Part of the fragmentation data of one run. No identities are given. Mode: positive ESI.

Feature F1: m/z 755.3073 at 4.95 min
755.3165:999 695.2999:247 695.2488:163 635.2639:156 409.2490:144 410.2628:121 229.1380:100 696.3004:99 195.1178:93 235.1392:91

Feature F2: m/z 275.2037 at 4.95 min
222.2028:999 221.1916:980 97.1024:788 97.0657:692 141.0924:567 193.1904:528 142.0949:500 198.1632:480 159.1049:471 239.2038:471

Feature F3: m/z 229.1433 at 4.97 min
229.1453:999 173.1207:282 111.0832:204 169.1415:129 193.1576:126 124.0588:124 204.9861:124 165.1631:122 210.1845:112 211.0834:105

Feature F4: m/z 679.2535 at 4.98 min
365.1390:999 337.1031:406 366.1379:224 335.2188:90 338.1133:90 336.2227:61 367.2153:43 351.2109:39 363.1694:33 367.1633:32

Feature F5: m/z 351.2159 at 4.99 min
351.2199:999 349.2058:164 279.2270:95 235.1284:91 259.1860:85 303.1531:84 212.9445:83 215.1356:82 349.2491:81 163.1102:79

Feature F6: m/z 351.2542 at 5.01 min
351.2594:999 349.2018:225 147.0877:207 333.2802:190 109.1007:169 277.2199:152 349.1683:152 164.1146:150 175.1580:149 277.1905:149

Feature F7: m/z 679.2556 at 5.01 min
365.1358:999 337.1028:539 366.1414:235 335.2202:192 338.1102:134 367.2066:66 367.2536:44 677.4286:43 677.3427:42 337.0261:32

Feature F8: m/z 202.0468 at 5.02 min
202.0473:999 154.0516:105 160.9929:100 87.0300:75 183.0715:71

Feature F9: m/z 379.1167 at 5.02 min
379.1157:999 377.2008:167 377.3389:74 163.1116:73 316.2016:57 362.1617:55 237.1186:49 182.1859:46 207.0992:46 163.0802:46

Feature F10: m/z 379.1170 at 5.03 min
379.1194:999 377.2215:296 91.0547:180 249.1520:140 362.2697:138 149.1010:108 95.0529:107 207.0994:105 233.0862:94 153.1330:93

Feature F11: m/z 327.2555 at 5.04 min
235.2014:999 293.2131:931 275.2077:645 95.0841:584 309.1994:479 189.1167:422 217.1846:411 229.1978:400 325.1718:396 236.1999:392

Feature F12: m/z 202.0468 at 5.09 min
202.0430:999 187.1044:70 179.0016:53 123.0752:39

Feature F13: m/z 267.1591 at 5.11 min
267.1573:999 95.0886:128 177.1279:110 250.1852:99 99.0350:89 210.1765:86 209.1552:82 247.2594:63 179.0278:57 251.1732:49

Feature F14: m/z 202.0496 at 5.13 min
202.0466:999 149.0392:171 121.1046:137 159.9716:90 79.9941:64 125.0777:43

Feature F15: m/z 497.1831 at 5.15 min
497.1833:999 261.1138:114 375.1508:105 277.0581:94 337.1114:63 277.0332:47 495.3285:47 181.1009:46 495.2308:41 495.3007:41

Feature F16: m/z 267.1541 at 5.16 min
267.1575:999 197.1182:238 251.1880:232 215.0046:202 125.0556:170 125.0942:166 215.1710:161 133.1019:137 172.1262:113 249.1380:113

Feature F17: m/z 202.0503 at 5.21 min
202.0521:999 200.9750:100 201.1683:98 201.9943:94 202.0098:87 202.2077:71

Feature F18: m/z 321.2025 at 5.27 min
321.2016:999 305.1934:72 319.1840:66 109.0594:65 145.0841:65 237.1058:58 173.0997:57 303.2321:56 158.0829:54 233.0755:52

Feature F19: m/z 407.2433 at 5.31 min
407.2419:999 405.2389:185 127.1111:100 275.0460:79 302.1010:78 126.0498:74 319.2321:74 137.1361:73 189.1762:73 214.9985:73

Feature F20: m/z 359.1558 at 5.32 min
163.0748:999 179.0726:406 357.2399:196 151.1025:153 127.0717:135 121.0294:133 164.0758:128 163.1518:101 247.1718:100 185.0617:96

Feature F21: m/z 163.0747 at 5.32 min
163.0707:999 105.0372:397 106.0428:171 108.0581:111

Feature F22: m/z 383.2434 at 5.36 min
383.2403:999 281.1341:633 381.1320:572 381.2237:362 365.2142:303 257.1499:271 367.2450:267 193.1236:264 282.1385:215 195.0911:203

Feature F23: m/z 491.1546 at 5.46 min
334.0959:999 105.0357:630 149.0618:604 475.1036:591 371.0802:452 160.9886:348 389.0926:215 267.0591:197 390.0922:195 197.0089:175

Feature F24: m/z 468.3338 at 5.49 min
468.3337:999 451.3188:502 451.2852:324 433.2936:211 415.2386:175 157.0531:136 337.0944:135 175.0824:130 235.1203:124 415.2782:119

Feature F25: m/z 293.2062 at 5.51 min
293.2099:999 277.2144:196 159.1206:121 125.0989:90 109.1007:84 99.0788:70 275.2068:67 161.0930:65 277.1866:65 223.1067:61

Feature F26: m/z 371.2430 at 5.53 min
371.2418:999 189.1148:317 227.1248:124 369.2562:107 171.0986:93 351.2560:82 133.0940:80 149.0592:78 123.1115:77 97.0670:75

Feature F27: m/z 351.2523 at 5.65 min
261.2182:999 277.2138:598 159.1146:365 109.1020:331 149.1253:313 278.2137:303 179.1411:243 331.1774:240 243.2075:237 163.1592:232

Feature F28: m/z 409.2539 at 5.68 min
409.2514:999 391.2389:264 321.1653:245 255.1267:194 269.1352:192 156.0409:180 407.2534:170 407.1489:151 392.2528:150 407.2345:124

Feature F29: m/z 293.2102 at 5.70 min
293.2061:999 291.1841:539 247.2100:175 165.1283:120 291.1401:103 173.1393:89 177.1278:82 121.0648:80 91.0536:79 249.2018:78

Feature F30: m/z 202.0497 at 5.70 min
202.0508:999 119.0879:120 106.0464:93

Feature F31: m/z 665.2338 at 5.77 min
337.1064:999 351.1214:807 338.1060:244 352.1270:232 663.4160:228 337.0555:150 351.2107:127 395.2726:115 331.1870:60 255.1636:57

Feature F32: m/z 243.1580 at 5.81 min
243.1573:999 187.1363:151 187.1224:124 169.1137:71 161.1346:69 200.1911:60 145.1079:56 174.9506:54 91.0471:51

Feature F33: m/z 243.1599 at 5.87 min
243.1583:999 187.1358:154 123.1199:130 144.1138:119 133.1001:99 151.1167:84 225.1781:79 207.1279:74 197.1889:64 199.0563:61

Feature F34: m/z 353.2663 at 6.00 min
353.2705:999 351.1995:183 351.2216:142 123.1181:121 263.2399:118 261.2238:112 251.2329:104 230.1435:103 336.3280:101 279.2320:95

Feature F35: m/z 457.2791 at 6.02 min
457.2753:999 455.1961:183 454.2140:122 371.2092:92 279.2686:89 251.1449:80 233.1488:76 287.1318:76 87.0436:74 189.1693:72

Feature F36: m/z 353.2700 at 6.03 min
353.2657:999 153.1308:215 351.1979:191 279.2245:138 261.2153:130 233.2257:123 351.2309:121 139.0373:120 209.1448:120 98.9856:118

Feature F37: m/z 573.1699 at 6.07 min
573.1652:999 365.1330:675 133.0961:84 246.1466:81 555.3996:79 163.0679:78 571.3600:76 165.1013:75 295.1753:75 79.0571:74

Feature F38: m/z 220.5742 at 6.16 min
105.0356:999 163.0779:591 198.9498:243 106.0179:182 93.0621:177 165.0954:163 160.9896:152 164.0733:91

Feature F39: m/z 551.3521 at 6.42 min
551.3513:999 133.0865:136 549.3538:89 177.1158:68 89.0556:47 233.1144:38 338.1167:38 133.0657:30 461.2613:28 111.1151:28

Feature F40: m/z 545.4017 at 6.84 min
545.4017:999 245.1423:40 543.3421:38 543.3937:33 227.1256:31 337.0966:19 245.2190:19 225.1605:16 355.2283:15 163.0799:14

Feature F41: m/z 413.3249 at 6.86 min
413.3245:999 159.1202:32 411.3434:27 397.3531:19 95.0826:18 123.0809:18 143.0691:18 176.1333:17 227.1249:17 191.1469:15

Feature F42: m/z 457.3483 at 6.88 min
457.3502:999 455.3450:148 455.2953:65 207.1764:61 229.1627:29 247.1699:25 437.3446:23 213.1481:21 233.1485:20 153.0878:19

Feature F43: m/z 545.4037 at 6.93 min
545.4011:999 337.1035:67 543.3409:36 227.1306:34 231.1260:23 543.3944:21 261.1081:20 543.2803:20 338.0991:19 215.1303:19

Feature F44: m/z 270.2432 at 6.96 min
229.2130:999 211.1933:347 211.2081:333 247.2228:231 230.2148:189 247.1540:96 95.0825:93 212.2087:90 89.0609:84 109.0870:69

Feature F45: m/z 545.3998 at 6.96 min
545.4008:999 337.1035:63 543.3928:25 525.3840:24 543.3726:22 526.3839:20 245.1266:17 267.1185:17 543.3328:17 291.1346:15

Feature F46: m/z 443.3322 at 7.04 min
443.3307:999 441.3280:80 441.3740:53 259.0428:52 441.2777:52 423.3456:41 423.3735:41 315.0761:38 427.3543:36 297.2047:34

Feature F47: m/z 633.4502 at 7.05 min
633.4535:999 337.1058:114 630.2376:55 631.4263:47 338.1148:45 631.3394:31 281.1371:31 317.1743:25 631.2460:25 267.1583:22

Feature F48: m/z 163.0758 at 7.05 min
163.0745:999 105.0378:229

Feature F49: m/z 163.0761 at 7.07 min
163.0746:999 105.0342:458

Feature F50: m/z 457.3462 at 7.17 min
457.3495:999 455.3414:204 245.1475:155 271.1601:113 313.2735:97 439.3586:91 315.2298:84 163.0842:80 245.2184:67 440.3703:59

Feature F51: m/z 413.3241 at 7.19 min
413.3228:999 411.3690:347 411.3164:99 411.2703:96 179.1386:78 101.0286:52 243.1557:51 309.2427:51 259.1591:47 113.0691:47

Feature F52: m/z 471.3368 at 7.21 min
471.3340:999 285.2489:159 455.3329:136 469.3250:128 411.3130:127 245.1169:116 171.0912:105 125.0963:103 245.1502:91 227.1152:89

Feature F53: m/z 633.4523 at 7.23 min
633.4562:999 631.4184:134 337.0987:36 207.1233:28 295.1543:26 333.2068:25 267.1628:24 251.1211:24 210.1631:22 613.4641:21

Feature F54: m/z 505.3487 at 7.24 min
505.3505:999 337.1642:69 503.3160:64 377.2635:48 503.3557:48 503.4035:47 209.0690:44 239.0443:41 443.3102:41 313.1567:39

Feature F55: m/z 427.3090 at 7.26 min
427.3086:999 411.3572:90 303.1916:84 410.3144:69 119.0839:60 330.2736:57 307.2302:56 424.3663:54 381.2356:52 149.1188:51

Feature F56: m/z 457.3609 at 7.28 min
457.3541:999 455.3474:819 439.3596:415 421.3468:367 440.3653:142 437.3583:76 438.3524:74 440.3012:74 159.1129:64 437.3144:63

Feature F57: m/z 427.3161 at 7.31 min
381.2990:999 340.2864:942 285.1721:855 339.2799:798 381.3261:641 111.1195:534 179.0922:509 147.1298:490 225.1804:484 299.2648:459

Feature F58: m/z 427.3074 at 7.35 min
427.3045:999 425.2900:86 425.2273:68 139.1375:62 160.1198:61 353.2358:61 107.0787:60 135.1166:57 328.2301:57 275.1690:55

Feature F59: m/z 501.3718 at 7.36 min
501.3731:999 227.1259:338 245.1346:336 311.2541:329 481.3525:315 499.3560:195 481.2859:180 241.0426:136 189.1053:126 499.3039:126

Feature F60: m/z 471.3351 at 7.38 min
471.3324:999 189.1140:221 469.3072:180 177.0950:126 217.0918:121 453.3510:116 261.1118:99 411.3263:98 265.2627:95 284.1711:94

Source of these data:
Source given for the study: environmental samples
Instrument: maXis
Study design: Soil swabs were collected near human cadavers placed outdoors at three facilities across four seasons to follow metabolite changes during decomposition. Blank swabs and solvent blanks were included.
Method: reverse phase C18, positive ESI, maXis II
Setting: temperate forest facility
Treatment: cadaver decomposition
Material: soil swab near human cadaver
Dataset: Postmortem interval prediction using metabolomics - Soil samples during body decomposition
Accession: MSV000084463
